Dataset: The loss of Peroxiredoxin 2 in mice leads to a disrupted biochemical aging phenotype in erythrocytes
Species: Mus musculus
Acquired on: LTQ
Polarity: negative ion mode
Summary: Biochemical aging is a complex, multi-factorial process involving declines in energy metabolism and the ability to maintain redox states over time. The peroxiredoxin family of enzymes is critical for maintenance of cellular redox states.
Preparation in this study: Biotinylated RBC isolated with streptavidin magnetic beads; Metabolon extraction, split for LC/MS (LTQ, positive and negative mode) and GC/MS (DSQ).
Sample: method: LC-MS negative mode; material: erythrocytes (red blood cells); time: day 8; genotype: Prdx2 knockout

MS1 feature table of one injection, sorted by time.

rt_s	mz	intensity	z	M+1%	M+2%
375	443.2	3.1e3	-	-	-
375	689.2	2.8e3	-	-	-
375	352.4	2.8e3	-	-	-
375	826.5	2.7e3	-	-	-
375	823.4	2.6e3	-	-	-
375	678.6	2.5e3	-	-	-
375	268.3	2.5e3	-	-	-
375	710.6	2.3e3	-	-	-
375	538.5	2.1e3	-	-	-
375	751.6	1.9e3	-	-	-
375	522.7	1.6e3	-	-	-
375	669.4	1.4e3	-	-	-
375	554.6	9.3e3	1	34	19
375	637.2	5.0e3	-	-	-
375	507.7	4.8e3	-	-	-
375	693.5	4.0e3	-	-	-
375	681.4	3.8e3	-	-	-
375	394.1	3.4e3	-	-	-
375	723.2	3.3e3	-	-	-
375	708.9	3.2e3	-	-	-
375	709.9	3.0e3	-	-	-
375	584.5	2.6e3	-	-	-
375	841.6	2.3e3	-	-	-
375	455.4	2.0e3	-	-	-
375	272.3	1.9e3	-	-	-
375	588.4	1.7e3	-	-	-
375	753.6	1.3e3	-	-	-
376	876.6	1.2e4	-	-	-
376	607.0	1.0e4	-	-	-
376	654.8	5.5e3	-	-	-
376	441.3	4.8e3	-	-	-
376	903.4	4.0e3	-	-	-
376	695.3	3.2e3	-	-	-
376	803.8	2.6e3	-	-	-
376	624.6	2.5e3	-	-	-
376	776.5	2.4e3	-	-	-
376	472.4	5.3e3	-	-	-
376	505.5	5.2e3	-	-	-
376	878.7	4.5e3	-	-	-
376	843.6	3.3e3	-	-	-
